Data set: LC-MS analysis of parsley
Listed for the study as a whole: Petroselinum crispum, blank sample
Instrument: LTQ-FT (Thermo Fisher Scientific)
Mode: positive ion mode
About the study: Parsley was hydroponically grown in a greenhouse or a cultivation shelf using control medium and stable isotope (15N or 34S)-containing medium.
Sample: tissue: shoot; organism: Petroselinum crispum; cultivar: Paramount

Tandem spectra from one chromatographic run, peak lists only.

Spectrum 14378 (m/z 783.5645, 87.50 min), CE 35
m/e	Abundance
503.378	999
521.413	917
764.574	236
663.388	226
279.272	215
481.573	187
739.390	184
491.406	173
353.220	161
725.365	160
765.349	150
583.222	144
711.419	135
528.418	128
246.078	126
329.203	126
740.874	117
464.098	113

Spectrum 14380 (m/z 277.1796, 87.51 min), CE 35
m/e	Abundance
259.198	999
231.187	541
149.049	123
135.098	41
121.008	36
146.962	32
161.053	30
235.173	30

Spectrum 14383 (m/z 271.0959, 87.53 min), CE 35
m/e	Abundance
203.025	999

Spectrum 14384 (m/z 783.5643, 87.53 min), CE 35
m/e	Abundance
503.445	999
764.928	636
521.388	586
509.450	324
649.054	321
587.436	260
751.453	259
403.121	243
596.951	214
648.137	200
650.831	200
766.245	171
577.886	163
747.140	162
443.342	148
735.156	146
679.412	143
739.311	142

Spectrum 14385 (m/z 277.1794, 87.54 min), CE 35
m/e	Abundance
259.186	999
231.098	546
149.017	158
120.921	57
147.044	45
135.044	39
160.987	36
157.030	35

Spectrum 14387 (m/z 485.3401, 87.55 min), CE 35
m/e	Abundance
467.453	999
457.314	729
343.311	478
387.336	403
359.341	381
357.237	334
369.361	266
373.188	237
243.081	234
386.345	217
401.469	175
259.082	168
317.383	163
341.291	160
429.389	150
331.254	148
245.126	144
257.152	144

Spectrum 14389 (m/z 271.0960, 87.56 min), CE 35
m/e	Abundance
203.050	999

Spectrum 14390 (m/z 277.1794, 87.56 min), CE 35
m/e	Abundance
259.164	999
231.079	481
149.015	112
121.036	44
134.963	40
147.021	39
161.087	37
106.993	32

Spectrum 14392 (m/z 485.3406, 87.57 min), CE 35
m/e	Abundance
467.434	999
457.381	556
387.363	410
357.326	324
369.331	257
401.365	252
343.229	250
331.258	243
386.188	212
341.287	199
373.438	191
339.241	158
285.176	148
355.323	134
245.207	131
429.361	129
443.500	125
449.302	119

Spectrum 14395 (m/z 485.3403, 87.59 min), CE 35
m/e	Abundance
467.378	999
457.456	659
359.342	349
343.251	340
387.341	296
357.292	278
373.367	225
386.309	223
259.228	217
341.080	202
345.186	197
369.408	178
401.351	173
255.237	162
261.197	161
329.313	156
429.468	144
219.217	137

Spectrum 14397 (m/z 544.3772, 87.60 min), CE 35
m/e	Abundance
526.404	999
485.356	381
498.472	285
434.482	202
527.316	185
508.677	158
416.416	154
516.419	152
398.228	133
357.424	126
470.541	111
483.031	107
262.160	96
341.204	84
344.337	83
228.120	83
409.133	80
414.129	75

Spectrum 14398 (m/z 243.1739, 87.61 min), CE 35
m/e	Abundance
158.973	999
172.946	832
145.126	768
80.969	748
106.996	604
130.993	435
228.108	414
117.033	413
225.175	340
222.057	310
157.088	293
158.078	283
201.202	268
92.902	228
109.015	223
129.008	189
91.013	185
155.106	169

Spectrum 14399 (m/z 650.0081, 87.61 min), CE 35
m/e	Abundance
631.516	999
591.462	505
531.501	289
632.517	274
331.399	268
537.427	253
399.339	245
561.337	229
508.348	204
575.355	201
303.200	199
463.111	185
582.562	184
271.083	183
371.351	151
533.504	150
419.431	145
325.255	143

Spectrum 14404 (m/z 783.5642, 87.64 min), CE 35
m/e	Abundance
622.307	999
671.441	532
766.703	518
604.601	284
522.581	278
568.939	258
523.225	247
521.387	244
503.118	241
654.343	228
404.117	218
651.971	209
748.062	195
766.096	182
556.136	163
748.926	135
725.581	132
414.239	131

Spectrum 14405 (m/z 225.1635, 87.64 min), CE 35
m/e	Abundance
155.051	999
169.084	676
141.014	577
183.046	352
154.027	324
129.049	250
152.987	228
168.193	199
197.148	183
117.010	129
166.989	110
143.006	107
181.119	100
90.930	99
184.048	98
104.971	97
131.082	94
196.096	91

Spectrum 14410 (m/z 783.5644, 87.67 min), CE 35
m/e	Abundance
622.561	999
671.649	491
604.274	420
621.835	339
652.039	258
766.420	225
479.040	218
626.405	178
699.198	177
455.466	168
521.538	164
503.326	159
417.116	155
421.456	155
739.507	154
522.421	131
321.336	111
614.714	110

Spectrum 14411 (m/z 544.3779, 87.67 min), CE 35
m/e	Abundance
526.540	999
485.390	397
525.922	288
416.362	252
498.584	105
509.362	100
508.557	69
516.335	67
527.509	61
409.227	60
532.284	58
500.406	57
435.015	54
311.204	50
400.666	47
302.354	45
270.078	43
350.136	42

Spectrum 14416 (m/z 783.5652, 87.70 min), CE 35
m/e	Abundance
622.424	999
752.398	326
766.605	281
671.379	259
454.260	222
504.255	187
522.230	177
756.335	176
626.131	163
568.508	159
604.264	155
605.373	102
411.331	94
459.089	90
724.419	90
521.069	89
547.606	85
582.162	81

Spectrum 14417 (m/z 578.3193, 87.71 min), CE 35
m/e	Abundance
237.084	999
470.908	672
265.029	641
220.957	470
176.969	409
309.023	342
280.888	263
252.946	249
208.916	184
324.857	169
164.887	151
251.036	151
206.969	120
249.045	100
353.059	94
452.554	92
469.499	91
191.139	71

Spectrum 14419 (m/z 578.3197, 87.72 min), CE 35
m/e	Abundance
237.137	999
265.093	615
220.870	469
471.016	421
176.952	408
308.893	333
252.870	270
470.370	267
280.952	241
208.968	194
325.018	180
165.037	160
251.099	147
207.065	139
468.858	114
249.103	113
352.970	101
560.119	83

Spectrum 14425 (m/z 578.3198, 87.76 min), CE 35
m/e	Abundance
237.099	999
264.975	707
470.990	570
221.024	517
177.004	373
308.979	359
280.986	334
208.976	210
252.840	202
352.816	175
325.048	170
249.075	131
251.022	120
207.098	114
452.920	113
190.918	99
469.187	95
278.884	88

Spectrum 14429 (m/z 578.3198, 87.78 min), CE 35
m/e	Abundance
341.287	999
287.205	860
410.337	755
439.302	372
482.182	335
312.340	309
269.176	272
239.182	220
392.332	205
464.097	175
409.716	153
267.050	142
472.885	135
220.976	108
238.095	108
561.500	101
265.899	100
470.326	94

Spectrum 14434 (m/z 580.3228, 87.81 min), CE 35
m/e	Abundance
341.211	999
287.105	836
410.137	660
482.101	248
392.270	233
439.343	232
269.157	214
464.059	179
239.172	157
264.949	121
238.235	110
471.939	101
562.294	95
470.965	87
221.151	81
177.025	80
472.758	80
236.966	80

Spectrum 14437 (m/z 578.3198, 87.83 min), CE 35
m/e	Abundance
341.275	999
287.259	949
410.271	741
312.370	463
269.179	361
482.161	343
439.269	288
392.158	218
464.277	164
472.247	162
239.140	151
562.303	121
238.115	110
267.036	97
446.401	83
265.034	80
221.924	80
471.120	71

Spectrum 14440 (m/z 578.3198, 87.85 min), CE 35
m/e	Abundance
237.074	999
238.107	764
471.984	713
220.964	561
265.066	561
266.107	488
177.032	446
309.230	439
470.063	392
470.956	362
280.805	349
222.042	293
178.079	278
561.482	239
353.327	223
253.024	188
560.654	178
310.056	178

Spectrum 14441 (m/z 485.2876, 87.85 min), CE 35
m/e	Abundance
467.361	999
401.468	562
231.079	353
359.231	336
387.395	329
233.091	307
425.438	291
343.338	286
371.332	278
217.085	243
383.124	239
245.133	236
415.440	221
329.176	219
183.062	215
367.834	211
259.172	209
235.151	188

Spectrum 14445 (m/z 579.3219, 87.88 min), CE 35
m/e	Abundance
237.041	999
238.151	888
177.034	783
220.981	710
264.867	683
472.053	652
471.116	638
470.320	512
265.992	497
308.850	446
309.993	372
561.518	362
281.067	339
208.935	325
221.997	312
251.120	216
324.954	200
352.880	194

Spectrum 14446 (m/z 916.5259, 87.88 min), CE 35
m/e	Abundance
540.489	999
405.328	844
862.905	740
639.363	649
844.734	629
898.610	576
834.846	502
842.401	499
421.101	475
524.291	398
716.392	382
635.103	374
724.765	349
846.486	324
539.624	257
557.407	252
770.651	198

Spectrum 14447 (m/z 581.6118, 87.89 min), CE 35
m/e	Abundance
342.321	999
411.137	793
341.097	771
288.203	671
440.363	628
287.227	433
410.125	432
563.407	431
313.340	340
270.192	334
483.134	313
312.265	284
393.063	218
464.567	210
482.030	186
266.887	181
562.591	178
269.199	174

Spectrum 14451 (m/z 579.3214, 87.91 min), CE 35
m/e	Abundance
237.082	999
238.097	824
472.021	731
221.016	642
266.009	561
264.910	508
471.055	446
281.964	388
177.060	360
561.472	336
164.992	315
253.020	258
470.145	245
309.750	230
280.994	229
308.757	203
352.234	202
208.963	166

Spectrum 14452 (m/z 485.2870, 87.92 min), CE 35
m/e	Abundance
467.362	999
387.166	326
427.241	312
359.348	217
339.178	204
265.070	185
353.054	182
313.236	178
411.297	157
393.317	146
291.330	145
367.187	144
293.044	133
345.266	133
399.292	115
470.517	105
449.326	98
417.139	91

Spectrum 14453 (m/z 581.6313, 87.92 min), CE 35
m/e	Abundance
342.311	999
341.256	708
287.105	635
411.153	608
288.257	605
440.403	535
410.138	452
563.262	408
393.323	375
464.979	303
313.170	271
483.084	270
239.001	184
269.269	174
472.192	162
481.674	162
564.256	150
267.183	149

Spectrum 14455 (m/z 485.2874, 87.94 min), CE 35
m/e	Abundance
467.226	999
427.188	407
397.204	316
369.133	306
279.082	247
443.403	241
393.326	238
325.148	227
267.093	217
429.375	205
253.175	199
302.687	197
353.129	190
217.172	190
355.361	180
365.195	166
435.468	157
439.281	142

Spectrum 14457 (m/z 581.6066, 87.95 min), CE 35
m/e	Abundance
411.266	999
342.332	739
288.196	676
287.166	587
464.936	585
341.110	521
483.139	469
313.353	432
410.224	368
440.365	356
270.177	304
563.196	257
312.692	230
545.369	226
393.275	201
564.565	185
269.179	149
493.313	122

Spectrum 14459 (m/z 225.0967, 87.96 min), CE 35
m/e	Abundance
155.081	999
140.986	606
207.007	582
183.096	556
169.110	532
183.977	433
153.084	310
129.050	303
153.989	296
197.071	215
167.020	210
105.023	165
143.047	161
182.058	127
117.052	120
196.034	114
90.952	107
208.154	101

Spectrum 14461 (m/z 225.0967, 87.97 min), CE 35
m/e	Abundance
155.046	999
183.910	559
169.003	528
207.085	450
141.016	404
183.009	402
128.942	268
167.130	255
153.964	207
153.024	178
197.069	145
90.929	131
143.105	121
105.040	112
165.074	110
116.950	104
181.147	104
131.049	91

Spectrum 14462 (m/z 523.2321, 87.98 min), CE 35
m/e	Abundance
184.014	999
504.402	421
505.406	410
185.066	114

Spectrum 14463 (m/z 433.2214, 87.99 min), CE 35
m/e	Abundance
415.238	999
355.199	799
271.220	376
373.309	336
397.408	321
345.174	307
337.292	296
383.405	230
414.206	211
375.311	180
384.265	170
416.336	134
327.138	128
301.282	121
251.275	116
256.846	116
387.161	111
300.118	109

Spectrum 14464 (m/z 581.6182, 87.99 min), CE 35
m/e	Abundance
342.269	999
287.239	801
411.209	760
288.231	677
341.179	614
563.270	569
410.220	334
270.227	333
440.355	298
482.885	240
482.065	212
393.218	205
392.397	161
451.448	157
467.273	120
251.152	118
345.067	118
327.338	110

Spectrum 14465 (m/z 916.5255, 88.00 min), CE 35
m/e	Abundance
727.309	999
483.568	617
688.935	600
525.645	470
682.128	365
511.718	364
533.326	349
856.367	332
645.682	316
763.421	266
721.738	240
899.598	232
274.115	232
589.860	232
663.674	199
790.400	182
753.511	148
842.940	131

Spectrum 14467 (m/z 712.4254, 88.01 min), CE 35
m/e	Abundance
515.368	999
600.507	581
599.426	300
283.255	191
307.082	125
694.531	121
570.472	101
532.700	93
365.269	54
592.295	51
621.086	47
681.376	39
531.840	37
617.712	37
667.613	35
693.639	35
497.191	33
508.275	32

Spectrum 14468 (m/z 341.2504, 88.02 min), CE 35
m/e	Abundance
323.204	999
181.143	56
305.259	51
135.011	40
173.139	31
121.075	31

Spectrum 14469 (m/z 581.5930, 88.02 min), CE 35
m/e	Abundance
342.277	999
288.256	625
287.163	591
341.139	591
563.528	525
483.237	369
440.343	350
313.260	324
410.320	284
521.386	283
411.346	247
270.242	243
393.324	182
269.339	177
451.352	175
447.491	173
537.303	172
371.208	158

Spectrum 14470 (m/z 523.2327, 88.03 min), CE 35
m/e	Abundance
184.021	999
504.410	541
505.473	195
184.971	64

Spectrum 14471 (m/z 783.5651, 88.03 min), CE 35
m/e	Abundance
767.469	999
750.071	588
383.075	508
504.323	495
341.156	474
325.240	383
756.218	374
651.374	372
711.286	347
589.121	327
423.003	316
755.229	305
407.501	304
619.047	293
311.254	280
749.221	271
762.825	270
538.450	237

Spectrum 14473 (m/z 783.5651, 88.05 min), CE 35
m/e	Abundance
503.454	999
521.484	390
455.338	297
300.727	248
765.386	227
725.261	211
641.491	172
747.032	171
563.519	167
579.391	161
697.361	156
709.566	154
421.320	152
621.509	148
583.239	131
712.385	130
657.461	117
527.721	113

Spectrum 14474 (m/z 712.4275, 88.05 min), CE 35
m/e	Abundance
515.463	999
600.592	375
599.494	317
693.939	166
283.089	133
694.962	123
533.112	113
307.210	104
532.296	50
544.479	38
493.188	38
653.513	35
440.280	34
465.759	31
498.243	31

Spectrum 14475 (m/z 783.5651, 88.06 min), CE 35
m/e	Abundance
613.938	999
623.531	910
767.462	774
722.487	553
749.331	492
413.080	486
367.287	394
757.319	343
723.711	322
399.419	313
549.357	313
379.380	312
751.348	293
507.313	282
362.044	251
331.054	241
391.150	222
378.322	212

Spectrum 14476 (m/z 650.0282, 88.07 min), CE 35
m/e	Abundance
631.105	999
589.294	331
489.504	323
632.284	250
475.203	247
603.586	224
549.364	223
455.460	220
613.491	218
604.566	194
632.977	189
558.417	177
561.298	165
503.670	161
491.454	160
529.278	155
492.891	147
571.666	146

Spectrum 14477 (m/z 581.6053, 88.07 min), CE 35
m/e	Abundance
342.291	999
287.185	881
563.310	811
411.153	800
440.236	620
288.290	587
410.333	431
393.236	321
341.381	308
313.295	259
464.375	227
483.259	226
270.268	215
564.220	208
465.370	195
493.278	172
417.116	168
447.209	159

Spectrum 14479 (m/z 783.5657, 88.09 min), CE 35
m/e	Abundance
503.269	999
521.317	767
697.725	591
766.645	530
723.995	419
765.340	367
663.517	362
749.267	307
565.097	298
465.256	293
722.666	292
639.438	253
363.383	238
649.360	231
540.836	218
471.320	208
397.214	206
486.563	195

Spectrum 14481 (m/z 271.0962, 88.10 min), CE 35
m/e	Abundance
202.947	999

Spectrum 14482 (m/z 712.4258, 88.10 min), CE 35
m/e	Abundance
515.287	999
532.852	226
599.493	225
600.514	204
307.179	191
694.273	120
283.186	75
695.825	42
653.363	40
571.258	34
556.435	30
694.905	30

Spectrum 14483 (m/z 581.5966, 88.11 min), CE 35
m/e	Abundance
563.364	999
342.286	742
287.077	396
288.229	364
465.160	337
410.340	307
411.190	304
313.207	291
270.198	287
341.117	206
393.415	138
440.404	138
564.328	135
513.229	131
511.362	126
492.883	123
439.727	118
523.107	116

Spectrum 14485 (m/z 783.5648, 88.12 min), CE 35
m/e	Abundance
521.290	999
765.169	882
403.146	628
503.353	601
651.210	466
619.240	453
429.213	379
419.253	326
599.434	317
702.607	307
719.291	269
251.130	250
461.303	249
555.773	224
648.972	222
477.310	210
279.172	204
465.421	197

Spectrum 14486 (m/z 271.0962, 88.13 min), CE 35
m/e	Abundance
203.021	999

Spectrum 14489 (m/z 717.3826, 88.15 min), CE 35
m/e	Abundance
491.338	999
467.310	245
249.185	39
699.470	32

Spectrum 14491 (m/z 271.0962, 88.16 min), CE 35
m/e	Abundance
203.033	999

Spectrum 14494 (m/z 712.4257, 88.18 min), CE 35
m/e	Abundance
516.293	999
695.659	310
307.245	173
533.544	164
515.194	152
308.240	109
600.721	98
551.256	80
615.544	80
590.641	68
284.128	68
683.433	67
465.299	61
253.248	61
601.524	61
639.026	60
543.061	51
607.972	47

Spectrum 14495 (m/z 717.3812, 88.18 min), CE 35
m/e	Abundance
491.295	999
467.317	243
249.068	47

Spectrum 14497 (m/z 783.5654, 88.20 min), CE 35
m/e	Abundance
622.303	999
748.513	798
766.392	796
521.499	742
724.317	416
301.324	408
726.528	396
403.086	317
760.740	269
595.343	245
730.936	236
386.146	231
396.296	223
713.281	223
455.320	218
594.165	203
739.814	202
424.307	193

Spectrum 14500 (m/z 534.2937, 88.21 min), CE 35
m/e	Abundance
426.787	999
237.041	580
209.008	301
309.001	235
516.456	232
281.058	220
220.884	197
424.908	196
165.053	182
265.033	140
252.978	131
207.137	128
297.012	116
324.761	84
384.682	77
368.885	61
408.965	55
234.864	53

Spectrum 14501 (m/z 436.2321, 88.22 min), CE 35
m/e	Abundance
419.122	999
418.452	811
400.874	150
377.996	113
358.671	100
417.401	94
406.453	92
374.140	71
146.967	64
223.057	63
389.938	55
391.002	54
352.187	52
376.459	52
408.763	48
209.034	44
375.087	43
191.012	35

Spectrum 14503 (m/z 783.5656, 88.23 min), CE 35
m/e	Abundance
622.330	999
766.379	906
521.614	895
748.261	779
660.979	691
408.222	639
620.931	573
503.348	493
604.447	492
522.433	467
650.072	447
742.351	409
385.175	368
501.354	353
312.884	351
654.565	338
527.367	287
320.273	286

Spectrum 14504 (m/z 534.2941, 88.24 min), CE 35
m/e	Abundance
427.036	999
237.013	651
281.016	386
208.883	346
308.980	243
264.941	236
426.341	233
221.078	204
164.956	175
324.994	174
424.916	168
516.481	157
207.187	151
177.031	137
296.855	133
252.895	124
499.020	111
336.873	69

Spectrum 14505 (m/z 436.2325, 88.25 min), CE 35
m/e	Abundance
418.924	999
418.302	392
401.135	281
417.233	129
375.968	83
372.866	77
143.117	76
351.797	71
377.245	49
390.236	44
201.138	39
348.172	38
369.015	37
279.064	36
420.491	36

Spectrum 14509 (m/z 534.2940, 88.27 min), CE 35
m/e	Abundance
426.998	999
237.029	610
208.959	333
424.831	285
280.890	280
221.038	210
164.970	188
308.834	182
324.931	171
265.057	163
177.050	138
252.866	129
296.918	128
207.090	127
426.169	119
498.856	111
516.581	87
368.703	71

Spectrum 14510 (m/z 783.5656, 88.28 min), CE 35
m/e	Abundance
622.322	999
766.583	807
498.263	461
767.295	398
557.831	284
521.616	258
292.264	231
606.430	220
765.974	217
503.332	198
504.378	157
430.139	154
702.671	152
585.655	139
361.094	132
492.238	125
752.535	119
432.812	113

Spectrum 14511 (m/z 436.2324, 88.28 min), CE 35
m/e	Abundance
419.070	999
418.409	610
401.272	256
417.451	203
426.960	78
231.060	69
377.208	62
419.708	49
336.352	48
136.858	41
348.388	36
332.325	33

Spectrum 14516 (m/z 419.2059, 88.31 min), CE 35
m/e	Abundance
401.273	999
231.030	346
151.049	245
345.147	137
317.203	134
360.870	79
402.298	79
255.079	75
391.395	75
383.300	68
189.045	51
334.361	51
118.897	48
284.171	48
213.103	47
343.319	47
323.168	43
335.234	40

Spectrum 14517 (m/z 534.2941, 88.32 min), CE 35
m/e	Abundance
428.008	999
427.021	521
238.100	464
237.100	298
281.974	240
280.907	226
425.759	204
209.067	180
517.510	177
220.928	171
209.914	170
499.739	161
369.873	157
164.984	150
222.005	140
310.077	136
325.912	134
206.997	128

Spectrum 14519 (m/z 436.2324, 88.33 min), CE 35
m/e	Abundance
419.430	999
420.164	379
349.134	162
353.383	159
418.699	149
278.960	135
363.361	120
307.192	119
393.297	95
391.152	93
400.824	90
409.035	84
379.202	69
375.238	64
395.231	56
377.125	53
265.166	51
263.322	49

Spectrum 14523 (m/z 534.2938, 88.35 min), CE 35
m/e	Abundance
427.861	999
238.155	548
427.026	418
236.991	315
517.371	266
281.949	257
426.162	231
209.952	224
325.981	212
499.605	187
209.061	162
220.938	153
309.994	149
280.871	141
164.898	135
264.936	106
425.110	102
369.895	99

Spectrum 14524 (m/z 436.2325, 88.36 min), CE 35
m/e	Abundance
419.812	999
418.964	396
379.385	270
377.115	239
321.385	233
401.200	137
275.157	136
333.230	115
402.384	113
269.248	84
337.417	71
413.838	71
399.404	67
227.854	65
185.067	55
391.105	51
403.285	51
297.289	49
